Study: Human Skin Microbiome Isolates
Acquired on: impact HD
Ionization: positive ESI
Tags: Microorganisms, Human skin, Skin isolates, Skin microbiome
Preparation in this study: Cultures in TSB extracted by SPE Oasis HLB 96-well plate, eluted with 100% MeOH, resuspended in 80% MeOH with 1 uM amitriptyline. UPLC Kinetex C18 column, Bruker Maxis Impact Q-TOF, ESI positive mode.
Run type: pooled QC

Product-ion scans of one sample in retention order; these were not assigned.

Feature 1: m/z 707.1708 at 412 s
{223.048, 21}, {225.032, 13}, {284.998, 18}
{286.996, 13}, {299.051, 23}, {300.051, 14}
{301.049, 18}, {355.062, 36}, {356.062, 28}
{357.060, 43}, {359.021, 17}, {360.021, 13}
{361.019, 22}, {707.170, 999}

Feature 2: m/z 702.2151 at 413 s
{223.048, 441}, {225.028, 227}, {281.039, 138}
{284.998, 355}, {299.051, 486}, {300.051, 140}
{341.009, 141}, {355.061, 999}, {356.062, 360}
{357.060, 209}, {359.020, 499}, {360.020, 151}
{371.093, 224}, {429.082, 199}

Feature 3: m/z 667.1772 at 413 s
{73.018, 111}, {149.023, 190}, {167.036, 231}
{221.068, 100}, {225.027, 273}, {239.080, 274}
{284.997, 206}, {299.050, 184}, {341.009, 270}
{355.060, 220}, {359.020, 999}, {360.020, 338}
{361.018, 199}, {429.082, 171}

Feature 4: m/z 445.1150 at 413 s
{73.018, 280}, {147.045, 276}, {149.023, 576}
{167.036, 691}, {207.016, 143}, {225.028, 625}
{226.029, 134}, {324.976, 184}, {341.009, 253}
{342.008, 135}, {342.988, 280}, {359.019, 999}
{360.021, 349}, {361.018, 214}

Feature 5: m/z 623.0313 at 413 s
{289.932, 76}, {331.944, 149}, {351.950, 98}
{393.963, 278}, {413.970, 160}, {415.966, 164}
{455.982, 221}, {457.977, 86}, {475.989, 253}
{477.985, 392}, {540.004, 999}, {541.006, 74}
{558.014, 338}, {623.031, 899}

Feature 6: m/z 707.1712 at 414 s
{223.048, 22}, {225.030, 13}, {284.998, 17}
{286.996, 13}, {299.052, 24}, {300.052, 16}
{301.049, 18}, {355.062, 35}, {356.063, 28}
{357.059, 44}, {359.021, 16}, {360.021, 13}
{361.019, 19}, {707.171, 999}

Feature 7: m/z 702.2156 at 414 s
{223.048, 408}, {225.028, 221}, {281.039, 141}
{284.998, 340}, {299.050, 515}, {300.051, 150}
{341.008, 158}, {355.061, 999}, {356.062, 361}
{357.060, 204}, {359.020, 463}, {360.021, 161}
{371.093, 196}, {429.083, 202}

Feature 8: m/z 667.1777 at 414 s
{73.018, 115}, {149.024, 209}, {167.036, 241}
{225.028, 286}, {239.080, 251}, {284.998, 206}
{299.051, 180}, {341.009, 279}, {342.009, 109}
{355.061, 259}, {359.020, 999}, {360.021, 362}
{361.018, 197}, {429.083, 177}

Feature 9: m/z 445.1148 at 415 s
{73.018, 289}, {147.045, 249}, {149.024, 707}
{167.036, 776}, {225.027, 694}, {226.028, 122}
{299.051, 131}, {324.977, 194}, {341.009, 308}
{342.009, 116}, {342.989, 288}, {359.019, 999}
{360.021, 377}, {361.018, 192}

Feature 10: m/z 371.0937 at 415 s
{73.018, 251}, {91.030, 129}, {225.027, 85}
{266.986, 390}, {268.966, 378}, {269.967, 90}
{281.042, 110}, {283.017, 90}, {284.997, 999}
{285.998, 182}, {286.997, 115}, {299.049, 340}
{300.051, 91}, {368.414, 136}

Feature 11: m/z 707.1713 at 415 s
{223.048, 23}, {225.030, 14}, {284.998, 17}
{286.996, 13}, {299.051, 26}, {300.051, 15}
{301.049, 18}, {355.061, 32}, {356.062, 27}
{357.060, 42}, {359.020, 15}, {360.020, 14}
{361.018, 21}, {707.171, 999}

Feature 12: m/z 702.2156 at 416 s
{223.048, 437}, {225.028, 209}, {281.039, 150}
{284.998, 360}, {299.051, 547}, {300.051, 143}
{341.009, 143}, {355.061, 999}, {356.062, 376}
{357.060, 216}, {359.020, 484}, {360.021, 165}
{371.093, 191}, {429.083, 194}

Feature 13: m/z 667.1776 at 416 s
{73.018, 126}, {149.024, 204}, {167.036, 242}
{221.069, 109}, {225.027, 294}, {239.080, 291}
{284.998, 215}, {299.050, 209}, {341.009, 293}
{355.061, 265}, {359.020, 999}, {360.021, 355}
{361.019, 176}, {429.083, 175}

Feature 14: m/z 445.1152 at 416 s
{73.018, 387}, {91.031, 139}, {147.044, 276}
{149.024, 524}, {167.036, 742}, {225.028, 771}
{226.029, 175}, {324.976, 205}, {341.009, 411}
{342.990, 344}, {343.987, 147}, {359.021, 999}
{360.021, 328}, {361.018, 180}

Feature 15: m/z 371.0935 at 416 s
{73.018, 219}, {91.031, 145}, {167.035, 89}
{225.027, 114}, {266.987, 360}, {268.967, 390}
{283.018, 190}, {284.998, 999}, {285.998, 216}
{286.995, 159}, {299.050, 342}, {300.050, 92}
{303.010, 101}, {368.419, 115}

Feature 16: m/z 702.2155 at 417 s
{223.048, 451}, {225.028, 244}, {281.039, 158}
{284.999, 391}, {299.051, 612}, {300.051, 160}
{341.008, 139}, {355.061, 999}, {356.062, 384}
{357.060, 204}, {359.020, 543}, {360.021, 172}
{371.093, 165}, {429.083, 199}

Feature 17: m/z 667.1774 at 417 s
{73.017, 147}, {149.024, 198}, {167.036, 308}
{221.069, 118}, {225.027, 313}, {239.081, 271}
{284.998, 222}, {299.052, 230}, {341.008, 286}
{355.061, 240}, {359.021, 999}, {360.021, 370}
{361.019, 206}, {429.082, 185}

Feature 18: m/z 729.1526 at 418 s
{136.977, 30}, {194.985, 36}, {285.026, 84}
{299.051, 40}, {359.016, 38}, {467.098, 135}
{468.099, 62}, {541.120, 151}, {542.117, 36}
{543.118, 32}, {685.436, 999}, {686.441, 462}
{687.447, 95}, {727.490, 31}

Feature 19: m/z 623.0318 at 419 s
{289.932, 70}, {331.945, 128}, {333.940, 67}
{351.952, 90}, {393.964, 287}, {413.971, 185}
{415.966, 155}, {455.983, 222}, {475.989, 259}
{477.986, 405}, {540.004, 999}, {541.005, 80}
{558.015, 323}, {623.031, 939}

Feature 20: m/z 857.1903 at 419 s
{223.047, 13}, {299.050, 7}, {301.046, 11}
{355.063, 17}, {356.062, 12}, {357.060, 9}
{359.016, 6}, {360.019, 5}, {430.088, 9}
{853.472, 7}, {855.209, 14}, {857.189, 999}

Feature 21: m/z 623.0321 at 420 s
{269.924, 69}, {289.932, 83}, {331.945, 150}
{351.950, 85}, {393.964, 275}, {413.971, 165}
{415.968, 170}, {455.983, 233}, {475.989, 242}
{477.984, 397}, {540.003, 999}, {541.005, 83}
{558.014, 362}, {623.032, 843}

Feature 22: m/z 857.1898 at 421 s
{223.047, 14}, {225.025, 5}, {284.999, 5}
{286.991, 6}, {299.048, 11}, {300.052, 8}
{355.063, 17}, {356.062, 13}, {357.057, 10}
{359.022, 8}, {430.080, 6}, {853.476, 8}
{855.230, 18}, {857.189, 999}

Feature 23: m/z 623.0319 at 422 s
{289.932, 83}, {291.926, 50}, {331.945, 130}
{351.950, 75}, {393.964, 214}, {413.971, 130}
{415.966, 153}, {455.981, 194}, {475.988, 224}
{477.985, 361}, {540.004, 941}, {541.005, 86}
{558.014, 329}, {623.031, 999}

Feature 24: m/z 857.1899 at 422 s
{223.048, 10}, {284.991, 7}, {299.057, 6}
{355.063, 15}, {356.064, 14}, {357.057, 11}
{359.020, 10}, {360.025, 6}, {361.016, 5}
{430.077, 6}, {431.081, 8}, {839.172, 5}
{855.224, 25}, {857.190, 999}

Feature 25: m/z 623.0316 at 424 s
{289.931, 97}, {331.946, 136}, {351.951, 109}
{393.965, 278}, {413.971, 173}, {415.966, 162}
{455.984, 238}, {457.979, 86}, {475.991, 264}
{477.985, 412}, {540.004, 999}, {541.007, 93}
{558.016, 375}, {623.032, 933}

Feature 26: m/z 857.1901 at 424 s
{226.931, 7}, {300.053, 12}, {355.061, 16}
{356.061, 12}, {357.060, 13}, {359.022, 16}
{432.083, 9}, {519.253, 8}, {853.463, 14}
{855.214, 53}, {857.190, 999}

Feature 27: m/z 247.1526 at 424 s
{83.032, 29}, {107.036, 92}, {120.058, 29}
{124.063, 999}, {125.065, 51}, {148.066, 292}
{149.069, 25}, {154.053, 32}, {165.096, 111}
{189.095, 26}

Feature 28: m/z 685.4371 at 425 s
{685.436, 999}

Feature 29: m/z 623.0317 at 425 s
{290.916, 62}, {331.945, 147}, {351.951, 91}
{393.965, 219}, {413.970, 133}, {415.967, 142}
{455.984, 180}, {457.981, 61}, {475.990, 227}
{477.986, 376}, {540.003, 999}, {541.007, 89}
{558.013, 315}, {623.032, 967}

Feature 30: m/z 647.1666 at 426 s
{237.065, 56}, {238.066, 35}, {239.064, 32}
{286.997, 36}, {299.052, 72}, {300.051, 38}
{301.049, 47}, {355.061, 65}, {356.059, 58}
{357.061, 106}, {645.368, 28}, {645.476, 27}
{645.545, 32}, {647.167, 999}

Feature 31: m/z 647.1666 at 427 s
{223.049, 39}, {237.066, 113}, {238.066, 49}
{239.063, 77}, {284.998, 45}, {286.997, 43}
{299.054, 52}, {300.052, 59}, {301.050, 72}
{355.061, 61}, {356.059, 50}, {357.060, 105}
{361.017, 36}, {647.165, 999}

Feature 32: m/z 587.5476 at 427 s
{123.020, 16}, {123.058, 11}, {184.869, 21}
{223.077, 10}, {346.776, 15}, {519.255, 54}
{520.259, 14}, {558.019, 27}, {585.434, 41}
{585.473, 29}, {587.546, 999}

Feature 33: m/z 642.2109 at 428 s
{223.047, 298}, {225.028, 233}, {237.065, 882}
{238.066, 261}, {239.065, 155}, {266.986, 131}
{283.253, 197}, {284.999, 401}, {299.050, 552}
{300.050, 142}, {355.062, 999}, {356.062, 487}
{357.062, 179}, {359.020, 265}

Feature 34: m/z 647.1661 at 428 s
{223.047, 40}, {225.029, 38}, {237.064, 109}
{238.068, 47}, {239.063, 46}, {284.999, 44}
{299.051, 60}, {300.050, 37}, {301.047, 56}
{355.062, 67}, {356.062, 64}, {357.057, 114}
{358.061, 39}, {647.167, 999}

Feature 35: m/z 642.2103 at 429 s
{223.048, 214}, {225.028, 215}, {237.065, 933}
{238.064, 247}, {266.986, 131}, {284.999, 461}
{299.051, 558}, {300.052, 136}, {355.062, 999}
{356.062, 392}, {357.060, 189}, {359.020, 249}
{371.095, 183}, {640.444, 135}

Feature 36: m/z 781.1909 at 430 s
{116.118, 13}, {223.048, 23}, {284.998, 15}
{299.052, 23}, {300.052, 17}, {301.049, 17}
{355.061, 45}, {356.062, 39}, {357.059, 38}
{359.022, 20}, {360.021, 17}, {361.019, 22}
{373.091, 15}, {781.190, 999}

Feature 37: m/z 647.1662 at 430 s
{237.066, 125}, {238.068, 51}, {239.065, 60}
{284.996, 56}, {286.995, 97}, {299.050, 47}
{301.045, 83}, {355.062, 89}, {357.061, 105}
{358.059, 47}, {361.018, 59}, {645.487, 57}
{645.534, 77}, {647.164, 999}

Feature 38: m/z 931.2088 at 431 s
{299.051, 13}, {355.062, 34}, {356.061, 24}
{357.061, 24}, {359.049, 20}, {360.020, 17}
{781.190, 87}, {782.196, 37}, {783.189, 60}
{784.192, 17}, {785.195, 15}, {928.266, 12}
{929.229, 14}, {931.209, 999}

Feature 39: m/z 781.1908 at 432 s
{223.048, 25}, {284.998, 25}, {299.051, 40}
{300.051, 21}, {301.048, 22}, {355.061, 54}
{356.062, 43}, {357.060, 61}, {358.060, 18}
{359.021, 27}, {360.021, 16}, {361.018, 23}
{371.093, 16}, {781.190, 999}

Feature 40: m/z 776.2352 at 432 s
{223.048, 302}, {225.028, 127}, {281.039, 136}
{284.998, 268}, {299.051, 486}, {300.052, 117}
{355.061, 999}, {356.062, 383}, {357.060, 191}
{359.020, 439}, {360.021, 133}, {371.093, 290}
{372.094, 111}, {429.083, 219}

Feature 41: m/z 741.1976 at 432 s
{149.024, 289}, {167.036, 344}, {225.027, 227}
{239.080, 280}, {281.039, 250}, {299.051, 999}
{300.051, 285}, {301.048, 152}, {341.008, 129}
{344.968, 177}, {355.060, 191}, {359.020, 544}
{360.022, 185}, {415.030, 212}

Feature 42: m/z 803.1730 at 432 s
{136.978, 58}, {285.026, 202}, {359.049, 618}
{360.050, 178}, {361.047, 116}, {467.098, 767}
{468.098, 310}, {469.096, 218}, {470.099, 61}
{541.118, 999}, {542.119, 552}, {543.117, 337}
{544.115, 125}, {615.140, 84}

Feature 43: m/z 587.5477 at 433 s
{123.021, 12}, {519.259, 22}, {520.257, 16}
{529.457, 8}, {558.022, 13}, {585.475, 53}
{587.547, 999}

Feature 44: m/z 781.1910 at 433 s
{223.048, 29}, {225.029, 18}, {284.998, 26}
{299.051, 46}, {300.052, 24}, {301.049, 25}
{355.061, 68}, {356.062, 48}, {357.060, 64}
{359.021, 31}, {360.020, 24}, {361.019, 27}
{431.082, 19}, {781.191, 999}

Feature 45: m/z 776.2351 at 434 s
{223.048, 301}, {225.028, 136}, {281.039, 142}
{284.998, 263}, {299.051, 503}, {300.051, 137}
{341.009, 107}, {355.061, 999}, {356.062, 386}
{357.060, 209}, {359.020, 417}, {360.021, 124}
{371.094, 275}, {429.083, 201}

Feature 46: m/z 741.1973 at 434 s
{149.024, 290}, {167.036, 310}, {225.027, 232}
{239.080, 298}, {281.039, 262}, {299.051, 999}
{300.051, 262}, {301.049, 167}, {341.009, 146}
{344.968, 181}, {355.061, 160}, {359.020, 505}
{360.021, 176}, {415.031, 221}

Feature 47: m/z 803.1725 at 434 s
{136.978, 70}, {285.027, 166}, {359.048, 572}
{360.049, 175}, {361.047, 90}, {467.097, 745}
{468.099, 329}, {469.096, 212}, {470.096, 55}
{541.118, 999}, {542.119, 519}, {543.117, 317}
{544.116, 125}, {615.140, 63}

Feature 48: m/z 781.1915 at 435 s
{223.049, 35}, {225.030, 19}, {284.998, 32}
{299.052, 49}, {300.051, 24}, {301.049, 28}
{355.062, 73}, {356.062, 60}, {357.060, 67}
{358.060, 19}, {359.021, 31}, {360.021, 25}
{361.019, 26}, {781.191, 999}

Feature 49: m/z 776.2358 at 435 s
{223.048, 289}, {225.028, 135}, {281.039, 148}
{284.998, 263}, {299.051, 509}, {300.051, 133}
{341.009, 126}, {355.062, 999}, {356.062, 364}
{357.060, 218}, {359.020, 411}, {360.021, 137}
{371.093, 267}, {429.083, 215}

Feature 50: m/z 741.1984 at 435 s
{149.024, 283}, {167.036, 333}, {225.028, 206}
{239.080, 254}, {281.039, 259}, {299.051, 999}
{300.051, 289}, {301.049, 144}, {341.008, 133}
{344.967, 163}, {355.061, 167}, {359.020, 520}
{360.020, 150}, {415.031, 245}

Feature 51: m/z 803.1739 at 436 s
{136.979, 58}, {285.026, 158}, {359.049, 533}
{360.049, 176}, {361.047, 70}, {467.098, 736}
{468.098, 323}, {469.096, 200}, {470.097, 66}
{541.119, 999}, {542.120, 529}, {543.117, 362}
{544.117, 121}, {615.139, 66}

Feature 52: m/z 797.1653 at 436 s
{194.986, 32}, {211.003, 49}, {225.033, 26}
{239.080, 27}, {285.025, 113}, {299.053, 62}
{355.062, 46}, {359.049, 385}, {467.098, 710}
{468.100, 30}, {541.120, 999}, {542.117, 44}
{615.139, 92}, {797.170, 124}

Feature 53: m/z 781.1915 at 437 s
{223.048, 35}, {225.029, 21}, {284.998, 32}
{299.051, 52}, {300.052, 29}, {301.049, 27}
{355.061, 76}, {356.063, 63}, {357.060, 72}
{358.060, 20}, {359.020, 34}, {360.021, 27}
{361.019, 31}, {781.191, 999}

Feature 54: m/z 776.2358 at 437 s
{223.048, 305}, {225.029, 119}, {281.039, 135}
{284.998, 249}, {299.051, 493}, {300.052, 135}
{341.009, 128}, {355.062, 999}, {356.062, 352}
{357.060, 207}, {359.020, 399}, {360.021, 127}
{371.093, 249}, {429.083, 209}

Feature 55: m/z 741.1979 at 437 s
{149.024, 276}, {167.036, 309}, {225.028, 210}
{239.081, 297}, {281.038, 282}, {299.051, 999}
{300.052, 275}, {301.049, 168}, {341.010, 143}
{344.968, 158}, {355.062, 152}, {359.020, 531}
{360.021, 168}, {415.030, 216}

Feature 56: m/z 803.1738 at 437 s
{136.978, 57}, {285.026, 167}, {359.048, 586}
{360.049, 165}, {361.047, 91}, {467.098, 736}
{468.099, 350}, {469.095, 208}, {470.096, 51}
{541.118, 999}, {542.119, 532}, {543.117, 360}
{544.118, 109}, {615.140, 60}

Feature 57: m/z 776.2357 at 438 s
{223.048, 312}, {225.028, 156}, {281.039, 142}
{284.998, 310}, {299.051, 550}, {300.052, 141}
{341.009, 120}, {355.062, 999}, {356.062, 350}
{357.060, 220}, {359.020, 428}, {360.021, 145}
{371.093, 227}, {429.083, 180}

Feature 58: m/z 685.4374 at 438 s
{685.437, 999}

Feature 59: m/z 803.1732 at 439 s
{136.977, 56}, {211.003, 63}, {285.026, 184}
{359.048, 610}, {360.050, 159}, {361.046, 112}
{467.098, 738}, {468.100, 350}, {469.096, 202}
{541.119, 999}, {542.120, 497}, {543.118, 372}
{544.118, 111}, {615.140, 76}

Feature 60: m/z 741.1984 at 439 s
{149.024, 344}, {167.036, 353}, {198.957, 200}
{225.027, 248}, {239.080, 359}, {281.038, 219}
{299.051, 999}, {300.051, 286}, {301.048, 162}
{344.967, 213}, {355.061, 198}, {359.021, 526}
{415.029, 197}, {739.456, 208}

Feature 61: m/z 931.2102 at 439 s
{224.046, 12}, {225.034, 8}, {299.053, 17}
{300.052, 12}, {355.064, 30}, {357.058, 12}
{359.019, 12}, {361.016, 10}, {430.088, 9}
{781.192, 29}, {782.189, 12}, {783.188, 13}
{929.242, 9}, {931.210, 999}

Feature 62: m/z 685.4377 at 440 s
{685.437, 999}

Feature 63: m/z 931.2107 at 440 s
{223.049, 13}, {224.049, 11}, {299.051, 14}
{300.049, 11}, {355.060, 31}, {356.064, 19}
{357.060, 20}, {359.018, 18}, {361.020, 14}
{373.089, 11}, {429.081, 18}, {431.075, 8}
{929.239, 16}, {931.210, 999}

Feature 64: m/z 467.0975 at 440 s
{184.871, 57}, {212.215, 51}, {221.099, 94}
{406.226, 63}, {465.224, 85}, {467.095, 999}

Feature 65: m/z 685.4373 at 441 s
{685.437, 999}

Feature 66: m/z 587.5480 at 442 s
{123.018, 7}, {158.945, 7}, {519.260, 20}
{520.267, 17}, {558.023, 6}, {585.432, 6}
{585.476, 13}, {587.548, 999}

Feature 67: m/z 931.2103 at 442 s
{223.046, 12}, {225.044, 7}, {299.048, 7}
{300.052, 9}, {355.065, 25}, {356.063, 25}
{357.057, 19}, {359.024, 11}, {360.017, 7}
{373.090, 8}, {429.088, 8}, {430.085, 8}
{929.235, 18}, {931.210, 999}

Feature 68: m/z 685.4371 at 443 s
{685.437, 999}

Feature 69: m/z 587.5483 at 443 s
{90.948, 5}, {184.871, 6}, {449.358, 8}
{519.258, 21}, {520.264, 17}, {558.010, 7}
{585.482, 14}, {587.548, 999}

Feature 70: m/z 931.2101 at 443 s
{299.052, 14}, {300.050, 8}, {355.064, 21}
{356.059, 13}, {357.054, 13}, {359.024, 13}
{361.026, 8}, {429.084, 15}, {430.083, 14}
{431.076, 13}, {588.560, 9}, {929.235, 22}
{929.261, 23}, {931.211, 999}

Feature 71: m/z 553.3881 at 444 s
{184.871, 25}, {263.182, 29}, {298.339, 39}
{299.335, 27}, {307.146, 21}, {313.170, 502}
{314.172, 75}, {315.167, 27}, {550.628, 999}
{551.631, 511}, {553.387, 172}

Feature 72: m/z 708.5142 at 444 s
{439.199, 157}, {440.204, 50}, {495.264, 999}
{496.263, 267}, {551.328, 969}, {552.332, 434}
{607.390, 884}, {608.394, 384}, {609.382, 57}
{663.455, 496}, {664.459, 322}, {665.461, 78}
{705.375, 90}, {705.485, 77}

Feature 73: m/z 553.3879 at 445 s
{298.337, 33}, {313.171, 430}, {314.173, 81}
{315.166, 35}, {323.136, 20}, {550.625, 999}
{551.267, 24}, {551.348, 37}, {551.629, 514}
{553.386, 139}

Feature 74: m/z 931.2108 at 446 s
{240.950, 62}, {430.073, 40}, {929.244, 269}
{931.211, 999}

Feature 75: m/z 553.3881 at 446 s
{209.064, 23}, {263.184, 42}, {298.336, 43}
{313.169, 272}, {314.175, 60}, {550.626, 999}
{551.372, 38}, {551.632, 442}, {553.390, 68}

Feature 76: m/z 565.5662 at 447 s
{184.869, 40}, {267.258, 43}, {281.281, 197}
{282.268, 999}, {283.270, 234}, {284.273, 39}
{299.295, 154}, {300.291, 44}, {309.318, 118}
{310.301, 809}, {311.304, 185}, {312.314, 56}
{327.329, 131}, {328.329, 34}

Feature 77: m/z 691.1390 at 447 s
{223.047, 30}, {226.938, 19}, {227.024, 18}
{299.052, 26}, {301.047, 25}, {355.066, 22}
{357.059, 32}, {358.055, 18}, {687.441, 171}
{688.444, 117}, {688.558, 20}, {689.445, 34}
{689.516, 39}, {691.139, 999}

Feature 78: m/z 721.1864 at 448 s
{194.985, 200}, {237.067, 142}, {238.065, 68}
{299.052, 55}, {300.051, 46}, {355.060, 90}
{356.062, 63}, {357.058, 87}, {359.020, 83}
{431.082, 51}, {551.323, 52}, {685.437, 592}
{686.438, 49}, {721.188, 999}

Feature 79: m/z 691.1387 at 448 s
{223.049, 33}, {224.050, 16}, {225.027, 20}
{225.048, 15}, {299.050, 28}, {300.049, 22}
{301.049, 27}, {355.062, 22}, {356.060, 19}
{357.060, 21}, {687.442, 88}, {688.446, 54}
{689.512, 20}, {691.140, 999}

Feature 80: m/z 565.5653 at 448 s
{158.943, 44}, {281.284, 229}, {282.267, 985}
{283.272, 256}, {284.284, 52}, {299.296, 210}
{300.296, 48}, {309.316, 136}, {310.301, 999}
{311.302, 245}, {312.313, 68}, {327.327, 172}
{328.334, 65}, {563.378, 50}

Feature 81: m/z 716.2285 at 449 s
{194.985, 704}, {223.048, 303}, {225.029, 239}
{237.064, 965}, {238.066, 249}, {284.998, 395}
{299.051, 555}, {341.007, 230}, {355.061, 999}
{356.063, 348}, {357.059, 255}, {359.021, 715}
{371.093, 225}, {429.083, 274}

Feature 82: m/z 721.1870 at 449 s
{194.985, 150}, {237.064, 115}, {238.064, 55}
{239.061, 71}, {284.997, 49}, {299.050, 81}
{300.052, 49}, {355.060, 108}, {356.060, 65}
{357.058, 115}, {359.022, 53}, {361.016, 53}
{685.439, 322}, {721.186, 999}

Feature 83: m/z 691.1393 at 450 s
{223.048, 31}, {224.052, 20}, {225.030, 32}
{226.936, 15}, {299.057, 38}, {300.052, 24}
{301.050, 27}, {355.066, 33}, {356.061, 22}
{357.060, 51}, {687.444, 93}, {688.444, 62}
{689.501, 26}, {691.138, 999}

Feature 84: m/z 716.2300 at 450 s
{194.985, 342}, {223.048, 231}, {225.027, 157}
{237.065, 780}, {238.066, 203}, {285.000, 310}
{299.050, 455}, {355.062, 999}, {356.063, 324}
{357.060, 211}, {359.021, 592}, {360.020, 193}
{371.095, 189}, {429.083, 249}

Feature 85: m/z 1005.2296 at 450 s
{196.978, 12}, {297.069, 12}, {299.052, 21}
{355.060, 30}, {357.055, 13}, {358.061, 17}
{359.014, 13}, {360.020, 14}, {371.100, 13}
{373.092, 14}, {541.110, 13}, {722.191, 12}
{1003.243, 21}, {1005.227, 999}

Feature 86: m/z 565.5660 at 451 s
{90.954, 45}, {267.259, 70}, {281.281, 140}
{282.268, 999}, {283.270, 299}, {284.283, 90}
{299.293, 140}, {309.317, 74}, {310.299, 962}
{311.303, 200}, {312.315, 57}, {327.329, 136}
{563.315, 42}, {563.365, 62}

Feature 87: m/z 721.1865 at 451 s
{194.985, 117}, {237.064, 170}, {238.067, 52}
{239.062, 88}, {284.998, 61}, {299.051, 64}
{355.061, 89}, {356.063, 112}, {357.059, 136}
{359.020, 72}, {361.018, 99}, {431.082, 48}
{685.436, 193}, {721.187, 999}

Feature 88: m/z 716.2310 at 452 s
{194.986, 235}, {223.049, 199}, {225.027, 132}
{237.065, 911}, {284.999, 302}, {299.051, 413}
{341.011, 136}, {355.061, 999}, {356.062, 275}
{357.058, 209}, {359.021, 571}, {360.021, 192}
{371.095, 189}, {429.082, 249}

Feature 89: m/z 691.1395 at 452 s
{225.032, 49}, {311.284, 61}, {347.144, 55}
{369.121, 64}, {520.257, 69}, {629.530, 49}
{687.447, 365}, {687.514, 55}, {688.444, 289}
{689.452, 82}, {689.501, 97}, {689.565, 91}
{691.138, 999}

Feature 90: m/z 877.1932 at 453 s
{359.048, 313}, {360.047, 68}, {433.070, 275}
{434.072, 110}, {435.068, 61}, {467.097, 317}
{468.098, 159}, {469.096, 96}, {541.118, 999}
{542.119, 486}, {543.117, 316}, {544.118, 129}
{615.139, 105}, {617.138, 56}

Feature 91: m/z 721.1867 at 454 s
{194.988, 277}, {237.062, 169}, {238.067, 153}
{239.064, 132}, {285.000, 113}, {299.052, 121}
{355.063, 170}, {356.063, 146}, {357.058, 326}
{360.019, 140}, {361.017, 131}, {685.436, 770}
{686.435, 97}, {721.188, 999}
